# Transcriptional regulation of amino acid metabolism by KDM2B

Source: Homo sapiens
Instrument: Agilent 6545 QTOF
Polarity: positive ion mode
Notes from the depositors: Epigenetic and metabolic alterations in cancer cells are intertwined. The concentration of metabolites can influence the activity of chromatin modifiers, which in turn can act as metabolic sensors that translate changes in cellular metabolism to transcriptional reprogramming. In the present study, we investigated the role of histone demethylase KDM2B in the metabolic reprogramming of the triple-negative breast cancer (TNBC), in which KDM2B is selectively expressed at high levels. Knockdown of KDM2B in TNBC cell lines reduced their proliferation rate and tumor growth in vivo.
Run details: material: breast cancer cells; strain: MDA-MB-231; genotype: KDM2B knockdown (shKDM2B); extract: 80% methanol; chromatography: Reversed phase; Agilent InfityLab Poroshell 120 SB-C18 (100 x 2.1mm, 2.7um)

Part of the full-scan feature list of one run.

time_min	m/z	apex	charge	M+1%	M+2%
1.32	337.160	5.2e5	-	-	-
1.32	167.031	3.9e5	-	-	-
1.32	342.970	2.5e5	-	-	-
1.32	98.060	2.4e5	-	-	-
1.32	253.969	2.2e5	-	-	-
1.32	173.042	2.0e5	-	-	-
1.32	271.039	1.9e5	-	-	-
1.32	246.133	1.8e5	-	-	-
1.32	390.708	1.8e5	-	-	-
1.33	276.118	8.7e5	-	-	-
1.33	223.012	8.6e5	-	-	-
1.33	209.059	4.8e5	-	-	-
1.33	186.073	3.7e5	-	-	-
1.33	298.100	3.4e5	-	-	-
1.33	280.971	2.7e5	-	-	-
1.33	212.953	2.3e5	-	-	-
1.33	217.993	2.2e5	-	-	-
1.33	275.951	2.2e5	-	-	-
1.33	488.654	1.9e5	-	-	-
1.33	362.985	1.8e5	-	-	-
1.33	228.021	1.8e5	-	-	-
1.33	794.995	1.6e5	-	-	-
1.33	492.648	1.5e5	-	-	-
1.33	207.058	1.4e5	-	-	-
1.34	427.095	1.1e6	1	12	-
1.34	193.131	4.7e5	-	-	-
1.34	449.076	4.1e5	1	22	-
1.34	181.987	3.4e5	-	-	-
1.34	232.024	3.3e5	-	-	-
1.34	266.849	3.1e5	-	-	-
1.34	611.026	2.8e5	-	-	-
1.34	789.950	2.6e5	1	41	75
1.34	470.955	2.4e5	-	-	-
1.34	260.052	2.3e5	-	-	-
1.34	851.949	1.9e5	-	-	-
1.34	471.058	1.8e5	-	-	-
1.34	214.969	1.7e5	-	-	-
1.34	157.122	1.6e5	-	-	-
1.34	384.966	1.4e5	-	-	-
1.35	218.919	4.0e5	-	-	-
1.35	264.852	3.3e5	-	-	-
1.35	119.085	3.2e5	-	-	-
1.35	196.002	2.9e5	-	-	-
1.35	241.079	2.4e5	-	-	-
1.36	216.922	1.3e6	-	-	-
1.36	330.139	1.1e6	-	-	-
1.36	158.964	8.8e5	-	-	-
1.36	731.992	6.6e5	1	27	36
1.36	226.951	6.3e5	-	-	-
1.36	172.003	6.0e5	-	-	-
1.36	772.011	5.5e5	-	-	-
1.36	793.993	5.3e5	-	-	-
1.36	448.972	3.7e5	-	-	-
1.36	285.069	3.7e5	-	-	-
1.36	393.053	3.6e5	-	-	-
1.36	351.068	3.0e5	-	-	-
1.36	663.042	2.9e5	-	-	-
1.36	750.028	2.8e5	-	-	-
1.36	690.008	2.2e5	-	-	-
1.36	295.102	1.9e5	-	-	-
1.36	307.051	1.5e5	-	-	-
1.36	232.896	1.4e5	-	-	-
1.38	263.086	9.9e5	-	-	-
1.38	189.073	4.2e5	-	-	-
1.38	384.149	3.7e5	-	-	-
1.38	589.043	2.7e5	1	22	-
1.38	190.118	2.3e5	-	-	-
1.38	668.025	2.3e5	-	-	-
1.38	641.060	2.0e5	-	-	-
1.38	646.045	1.5e5	-	-	-
1.39	179.128	9.1e5	2	20	-
1.39	357.249	7.0e5	1	16	-
1.39	163.060	5.3e5	-	-	-
1.39	426.990	4.4e5	-	-	-
1.39	214.089	3.9e5	-	-	-
1.39	730.237	3.9e5	1	27	-
1.39	595.930	2.5e5	-	-	-
1.39	563.228	1.4e5	-	-	-
1.39	254.607	1.3e5	-	-	-
1.40	608.089	1.4e6	1	21	6
1.40	238.038	1.1e6	-	-	-
1.40	569.977	9.8e5	1	9	-
1.40	264.137	7.7e5	-	-	-
1.40	172.120	7.3e5	2	16	-
1.40	591.959	7.3e5	-	-	-
1.40	368.022	5.7e5	-	-	-
1.40	899.026	5.7e5	1	26	-
1.40	231.097	5.5e5	-	-	-
1.40	249.107	5.3e5	-	-	-
1.40	343.234	5.0e5	1	20	-
1.40	242.077	5.0e5	-	-	-
1.40	314.084	4.7e5	-	-	-
1.40	546.202	4.7e5	1	23	-
1.40	625.114	4.0e5	1	20	-
1.40	582.062	3.9e5	-	-	-
1.40	320.108	3.7e5	-	-	-
1.40	613.941	3.7e5	-	-	-
1.40	210.042	3.5e5	-	-	-
1.40	921.013	3.2e5	1	24	-
1.40	594.992	2.6e5	-	-	-
1.40	360.046	2.1e5	-	-	-
1.40	942.991	2.0e5	-	-	-
1.40	1057.098	2.0e5	-	-	-
1.40	571.952	1.9e5	-	-	-
1.40	495.101	1.9e5	-	-	-
1.40	286.104	1.8e5	-	-	-
1.40	350.119	1.7e5	-	-	-
1.40	1079.081	1.5e5	-	-	-
1.40	516.011	1.4e5	-	-	-
1.40	441.171	1.4e5	-	-	-
1.40	566.997	1.4e5	-	-	-
1.41	104.071	1.4e6	-	-	-
1.41	173.092	1.0e6	-	-	-
1.41	877.048	9.9e5	1	27	-
1.41	216.030	8.8e5	-	-	-
1.41	526.953	8.3e5	1	23	-
1.41	549.972	8.2e5	-	-	-
1.41	855.064	7.9e5	-	-	-
1.41	255.097	7.5e5	1	15	-
1.41	222.997	7.3e5	-	-	-
1.41	560.079	6.4e5	1	16	-
1.41	547.996	6.2e5	-	-	-
1.41	573.949	5.4e5	1	12	-
1.41	473.120	5.0e5	-	-	-
1.41	228.098	4.9e5	-	-	-
1.41	378.113	4.3e5	-	-	-
1.41	299.084	4.2e5	-	-	-
1.41	599.948	4.1e5	-	-	-
1.41	333.175	3.8e5	-	-	-
1.41	363.187	3.7e5	-	-	-
1.41	220.071	3.2e5	-	-	-
1.41	957.015	3.2e5	-	-	-
1.41	422.036	2.8e5	-	-	-
1.41	487.115	2.8e5	-	-	-
1.41	110.060	2.6e5	-	-	-
1.41	259.092	2.5e5	-	-	-
1.41	405.008	2.3e5	-	-	-
1.41	301.051	2.2e5	-	-	-
1.41	216.631	2.2e5	-	-	-
1.41	461.008	1.7e5	-	-	-
1.41	431.071	1.7e5	-	-	-
1.41	292.102	1.7e5	-	-	-
1.41	935.031	1.6e5	-	-	-
1.41	978.994	1.6e5	-	-	-
1.41	338.065	1.5e5	-	-	-
1.41	629.937	1.5e5	-	-	-
1.41	958.986	1.5e5	-	-	-
1.41	165.113	1.5e5	-	-	-
1.42	257.074	4.2e5	-	-	-
1.42	319.017	2.3e5	-	-	-
1.42	893.044	2.0e5	-	-	-
1.42	217.118	1.7e5	-	-	-
1.42	177.050	1.5e5	-	-	-
1.42	400.096	1.4e5	-	-	-
1.42	306.129	1.4e5	-	-	-
1.43	551.965	1.3e6	1	13	-
1.43	487.995	1.2e6	1	12	-
1.43	280.138	1.0e6	1	13	-
1.43	293.170	5.7e5	1	14	-
1.43	744.081	5.1e5	1	27	-
1.43	372.544	4.8e5	-	-	-
1.43	172.984	4.4e5	-	-	-
1.43	467.136	3.0e5	1	28	-
1.43	509.977	3.0e5	-	-	-
1.43	766.063	2.5e5	-	-	-
1.43	250.085	2.3e5	-	-	-
1.43	484.116	1.8e5	-	-	-
1.43	383.535	1.8e5	-	-	-
1.43	665.982	1.6e5	-	-	-
1.43	499.117	1.5e5	-	-	-
1.44	369.006	1.2e6	1	12	-
1.44	484.277	1.1e6	1	24	7
1.44	245.113	8.5e5	-	-	-
1.44	298.951	7.4e5	-	-	-
1.44	334.996	5.6e5	-	-	-
1.44	144.065	4.5e5	-	-	-
1.44	194.966	4.3e5	-	-	-
1.44	320.933	4.0e5	-	-	-
1.44	276.969	3.8e5	-	-	-
1.44	152.055	3.8e5	-	-	-
1.44	236.951	3.7e5	-	-	-
1.44	356.977	3.6e5	-	-	-
1.44	342.070	3.4e5	-	-	-
1.44	565.965	2.3e5	-	-	-
1.44	111.055	2.2e5	-	-	-
1.44	649.944	1.9e5	-	-	-
1.44	316.892	1.8e5	-	-	-
1.44	224.127	1.7e5	-	-	-
1.44	334.124	1.6e5	-	-	-
1.44	200.139	1.5e5	-	-	-
1.44	313.014	1.5e5	-	-	-
1.44	481.046	1.4e5	-	-	-
1.46	258.932	6.7e5	-	-	-
1.46	205.118	5.7e5	-	-	-
1.46	260.930	2.5e5	-	-	-
1.47	244.092	1.2e6	-	-	-
1.47	112.051	5.9e5	-	-	-
1.47	156.102	5.6e5	-	-	-
1.48	106.050	1.4e6	-	-	-
1.48	191.048	1.0e6	-	-	-
1.48	104.107	6.4e5	-	-	-
1.48	186.016	2.1e5	-	-	-
1.48	290.000	1.5e5	-	-	-
1.49	214.014	1.5e6	-	-	-
1.49	252.100	6.1e5	-	-	-
1.49	235.996	3.9e5	-	-	-
1.49	119.086	3.6e5	-	-	-
1.49	249.982	3.0e5	-	-	-
1.49	310.052	3.0e5	-	-	-
1.49	256.820	2.6e5	-	-	-
1.49	628.901	1.8e5	-	-	-
1.49	311.982	1.6e5	-	-	-
1.49	257.978	1.5e5	-	-	-
1.50	217.068	5.2e5	-	-	-
1.50	227.063	3.0e5	-	-	-
1.50	212.112	2.8e5	-	-	-
1.50	251.069	2.5e5	-	-	-
1.50	208.027	2.2e5	-	-	-
1.50	230.009	1.7e5	-	-	-
1.50	237.053	1.6e5	-	-	-
1.50	260.196	1.6e5	-	-	-
1.50	464.373	1.4e5	-	-	-
1.51	254.588	7.3e5	-	-	-
1.51	200.932	3.8e5	-	-	-
1.51	235.634	2.1e5	-	-	-
1.53	508.170	4.2e5	1	22	-
1.53	173.092	1.7e5	-	-	-
1.53	158.096	1.5e5	-	-	-
1.54	226.104	1.3e6	-	-	-
1.54	233.113	1.2e6	-	-	-
1.54	196.073	1.0e6	-	-	-
1.54	606.919	1.0e6	-	-	-
1.54	490.012	6.6e5	-	-	-
1.54	386.025	3.7e5	-	-	-
1.54	511.992	3.1e5	-	-	-
1.54	129.055	2.5e5	-	-	-
1.54	246.145	2.4e5	-	-	-
1.54	218.055	2.4e5	-	-	-
1.54	115.076	2.3e5	-	-	-
1.54	408.008	2.2e5	-	-	-
1.54	344.088	1.8e5	-	-	-
1.54	451.990	1.7e5	-	-	-
1.54	460.021	1.7e5	-	-	-
1.54	255.095	1.4e5	-	-	-
1.55	235.164	9.2e5	-	-	-
1.55	695.131	9.2e5	1	22	-
1.55	322.106	7.8e5	-	-	-
1.55	468.029	7.6e5	-	-	-
1.55	717.115	6.0e5	1	24	-
1.55	190.992	5.2e5	-	-	-
1.55	164.091	5.1e5	-	-	-
1.55	220.008	4.2e5	-	-	-
1.55	230.113	3.9e5	1	24	-
1.55	590.089	3.8e5	1	23	-
1.55	301.111	3.4e5	-	-	-
1.55	499.115	3.2e5	-	-	-
1.55	739.096	2.8e5	-	-	-
1.55	257.147	2.8e5	-	-	-
1.55	612.071	2.7e5	-	-	-
1.55	267.058	2.5e5	-	-	-
1.55	282.009	2.4e5	-	-	-
1.55	625.081	2.2e5	-	-	-
1.55	166.086	2.0e5	-	-	-
1.55	156.042	2.0e5	-	-	-
1.55	531.095	1.9e5	-	-	-
1.55	222.006	1.5e5	-	-	-
1.55	725.168	1.4e5	-	-	-
1.55	634.052	1.4e5	-	-	-
1.56	126.055	2.2e5	-	-	-
1.56	245.076	2.2e5	-	-	-
1.56	298.024	1.8e5	-	-	-
1.56	167.971	1.8e5	-	-	-
1.56	250.061	1.7e5	-	-	-
1.56	615.972	1.4e5	-	-	-
1.56	283.263	1.4e5	-	-	-
1.56	596.891	1.4e5	-	-	-
1.57	374.042	8.1e5	-	-	-
1.57	219.133	6.4e5	-	-	-
1.57	132.958	6.2e5	-	-	-
1.57	134.996	4.0e5	-	-	-
1.57	163.060	3.8e5	-	-	-
1.57	592.941	2.5e5	-	-	-
1.57	376.039	2.5e5	-	-	-
1.57	111.044	1.9e5	-	-	-
1.57	685.164	1.7e5	-	-	-
1.57	607.922	1.7e5	-	-	-
1.57	441.110	1.7e5	-	-	-
1.57	412.041	1.5e5	-	-	-
1.57	396.023	1.5e5	-	-	-
1.57	483.992	1.5e5	-	-	-
1.57	192.159	1.4e5	-	-	-
1.58	382.065	6.4e5	1	19	-
1.58	306.165	4.9e5	-	-	-
1.58	404.047	3.1e5	-	-	-
1.58	351.097	2.3e5	-	-	-
1.58	320.090	1.5e5	-	-	-
1.58	175.985	1.4e5	-	-	-
1.59	178.086	6.4e5	-	-	-
1.61	386.046	1.0e6	-	-	-
1.61	234.144	9.9e5	-	-	-
1.61	150.969	6.8e5	-	-	-
1.61	227.042	3.4e5	-	-	-
1.61	288.195	2.6e5	1	25	-
1.62	139.050	9.3e5	-	-	-
1.62	675.106	8.6e5	2	55	-
1.62	150.055	8.2e5	-	-	-
1.62	228.097	7.8e5	-	-	-
1.62	158.117	5.3e5	-	-	-
1.62	300.120	3.8e5	-	-	-
1.62	246.108	1.4e5	-	-	-
1.63	346.046	1.4e6	-	-	-
1.63	993.178	8.4e5	1	41	-
1.63	671.148	4.9e5	-	-	-
1.63	208.081	3.1e5	-	-	-
1.63	359.521	2.8e5	-	-	-
1.63	696.140	1.9e5	-	-	-
1.63	263.087	1.8e5	-	-	-
1.63	429.154	1.4e5	-	-	-
1.64	354.095	3.8e5	-	-	-
1.64	957.718	3.7e5	1	47	-
1.64	215.081	3.3e5	-	-	-
1.64	512.558	3.1e5	2	90	-
1.64	362.010	2.8e5	-	-	-
1.64	804.176	2.8e5	-	-	-
1.64	1125.241	2.6e5	-	-	-
1.64	1111.259	2.3e5	2	79	-
1.64	113.035	2.2e5	-	-	-
1.64	181.044	1.7e5	-	-	-
1.64	434.502	1.6e5	-	-	-
1.65	1100.269	7.0e5	2	95	-
1.65	946.730	6.0e5	2	94	-
1.65	288.201	5.4e5	-	-	-
1.65	274.104	5.2e5	-	-	-
1.65	645.148	4.9e5	-	-	-
1.65	245.059	4.7e5	-	-	-
1.65	631.169	3.2e5	-	-	-
1.65	491.156	2.3e5	-	-	-
1.65	356.075	2.3e5	-	-	-
1.65	144.605	2.2e5	-	-	-
1.65	172.977	1.7e5	-	-	-
1.66	291.063	5.9e5	-	-	-
1.66	639.153	5.8e5	1	27	-
1.66	142.032	3.9e5	-	-	-
1.66	87.081	3.1e5	-	-	-
1.66	1086.787	2.2e5	2	199	-
1.67	647.164	8.2e5	1	21	-
1.67	1075.800	5.1e5	2	72	-
1.67	143.034	3.7e5	-	-	-
1.67	653.127	2.9e5	-	-	-
1.67	247.140	2.8e5	-	-	-
1.67	173.091	2.8e5	-	-	-
1.67	269.283	2.6e5	-	-	-
1.67	321.085	2.5e5	-	-	-
1.67	393.028	2.5e5	-	-	-
1.67	283.263	1.8e5	-	-	-
1.69	113.021	5.3e5	-	-	-
1.69	944.238	3.8e5	-	-	-
1.69	508.171	3.7e5	-	-	-
1.69	361.001	3.6e5	-	-	-
1.69	668.084	3.2e5	-	-	-
1.69	669.093	3.0e5	-	-	-
1.70	251.069	1.2e6	-	-	-
1.70	158.045	6.7e5	-	-	-
1.70	867.998	2.3e5	-	-	-
1.70	189.955	2.2e5	-	-	-
1.71	198.037	1.1e6	-	-	-
1.71	221.981	9.7e5	-	-	-
1.71	190.963	6.3e5	-	-	-
1.71	659.137	4.8e5	1	38	-
1.71	119.086	4.5e5	-	-	-
1.71	379.127	4.4e5	-	-	-
1.71	207.966	4.4e5	-	-	-
1.71	254.589	3.6e5	-	-	-
1.71	325.106	3.5e5	-	-	-
1.71	233.981	3.4e5	-	-	-
1.71	473.136	3.3e5	-	-	-
1.71	231.097	1.8e5	-	-	-
1.71	320.090	1.7e5	-	-	-
1.71	235.168	1.6e5	-	-	-
1.71	95.086	1.5e5	-	-	-
1.71	396.978	1.4e5	-	-	-
1.72	101.003	1.1e6	-	-	-
1.72	168.049	6.8e5	-	-	-
1.72	282.119	4.9e5	-	-	-
1.72	157.035	4.8e5	-	-	-
1.72	815.085	3.6e5	-	-	-
1.72	650.944	3.3e5	-	-	-
1.72	412.138	3.3e5	-	-	-
1.72	196.180	2.5e5	-	-	-
1.72	229.154	2.2e5	-	-	-
1.72	286.139	1.7e5	-	-	-
1.72	185.153	1.5e5	-	-	-
1.73	352.054	1.3e6	1	11	-
1.73	80.025	5.9e5	-	-	-
1.73	368.148	5.7e5	-	-	-
1.73	365.112	3.6e5	-	-	-
1.73	91.039	2.8e5	-	-	-
1.73	302.121	2.2e5	-	-	-
1.73	374.035	2.0e5	-	-	-
1.74	241.079	1.1e6	1	10	-
